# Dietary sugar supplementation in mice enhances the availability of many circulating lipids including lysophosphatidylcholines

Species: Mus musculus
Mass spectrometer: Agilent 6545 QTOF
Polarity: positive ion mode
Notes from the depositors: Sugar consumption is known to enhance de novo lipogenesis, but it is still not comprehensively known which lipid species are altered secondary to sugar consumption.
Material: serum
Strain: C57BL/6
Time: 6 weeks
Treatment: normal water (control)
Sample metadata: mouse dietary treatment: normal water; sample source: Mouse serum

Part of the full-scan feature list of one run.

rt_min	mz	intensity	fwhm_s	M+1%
23.98	829.7	8.1e2	4	76
23.98	908.8	1.7e3	2	-
23.98	952.8	1.0e3	3	-
23.98	950.9	5.0e2	3	-
23.98	552.5	3.4e2	4	-
23.99	859.8	5.2e2	4	-
23.99	939.7	4.6e2	3	-
23.99	966.7	4.5e2	3	-
24.00	577.5	1.8e3	4	48
24.00	897.7	7.7e2	5	71
24.00	918.8	5.5e2	5	-
24.01	603.5	9.8e2	3	44
24.01	909.8	8.6e2	7	-
24.01	551.5	8.4e2	5	-
24.01	936.6	3.6e2	13	-
24.02	917.8	3.9e2	5	-
24.03	261.3	1.1e3	6	-
24.03	722.6	6.4e2	3	-
24.03	162.1	1.4e3	6	-
24.03	273.3	1.4e3	7	21
24.03	603.5	6.9e2	3	63
24.03	225.2	4.4e2	25	-
24.03	798.7	3.4e2	6	-
24.04	742.6	1.8e3	7	24
24.04	159.1	9.4e2	5	-
24.04	173.1	4.8e2	7	-
24.04	478.4	4.1e2	12	-
24.04	327.3	3.3e2	4	-
24.04	740.6	3.1e2	3	-
24.05	219.2	1.8e3	7	20
24.05	201.2	1.7e3	6	21
24.05	193.2	1.6e3	6	-
24.05	329.2	1.3e3	6	27
24.05	934.8	1.3e3	6	-
24.05	1013.9	8.4e2	6	-
24.05	285.3	5.8e2	11	-
24.05	191.2	4.6e2	5	-
24.05	288.3	4.2e2	5	-
24.05	1498.4	3.6e2	3	-
24.06	217.2	1.8e3	6	-
24.06	233.2	1.6e3	7	-
24.06	163.1	1.5e3	5	-
24.06	179.2	1.1e3	7	-
24.06	205.2	1.1e3	6	-
24.06	235.2	8.3e2	6	-
24.06	1499.4	6.0e2	4	109
24.06	204.2	5.9e2	3	-
24.06	255.2	5.9e2	11	-
24.06	1065.9	4.8e2	6	104
24.06	241.2	3.4e2	6	-
24.07	165.2	1.5e3	6	-
24.07	151.1	1.2e3	6	-
24.07	784.7	8.7e2	7	66
24.07	313.3	7.2e2	8	-
24.07	1416.2	5.4e2	6	-
24.07	1004.9	5.1e2	6	88
24.07	770.7	4.5e2	5	-
24.07	756.7	4.5e2	7	-
24.07	271.2	4.5e2	4	-
24.07	487.4	4.0e2	13	-
24.08	287.3	1.7e3	6	-
24.08	221.2	1.0e3	7	-
24.08	258.2	7.0e2	6	-
24.08	150.1	5.2e2	7	-
24.08	299.3	4.8e2	7	-
24.08	799.7	3.4e2	4	-
24.08	187.1	7.2e2	7	-
24.08	979.9	6.7e2	6	-
24.08	1024.9	5.3e2	6	54
24.09	864.8	1.3e3	3	-
24.09	1012.9	1.2e3	8	-
24.09	283.3	1.0e3	3	-
24.09	1417.2	6.1e2	7	61
24.09	1014.9	4.2e2	5	-
24.10	954.9	7.6e2	8	81
24.10	940.8	3.2e2	4	-
24.10	1048.9	3.1e2	2	-
24.11	381.4	1.9e3	8	33
24.11	256.3	8.0e2	14	-
24.11	804.6	5.6e2	3	49
24.12	952.8	1.3e3	2	69
24.12	978.9	7.3e2	5	-
24.12	722.6	6.0e2	2	-
24.12	777.5	4.6e2	4	-
24.12	1023.9	4.3e2	3	-
24.12	914.8	3.9e2	4	-
24.12	956.9	3.2e2	4	-
24.13	865.8	1.6e3	6	34
24.13	838.8	1.4e3	6	69
24.13	908.9	1.2e3	5	-
24.13	677.6	4.1e2	4	-
24.13	516.4	2.7e2	3	-
24.13	858.8	3.7e2	4	-
24.14	707.6	6.2e2	2	-
24.14	884.8	5.2e2	12	56
24.14	478.4	3.3e2	3	-
24.14	869.8	2.8e2	2	-
24.15	283.3	8.6e2	4	-
24.15	1316.1	8.4e2	2	94
24.15	647.6	7.7e2	4	-
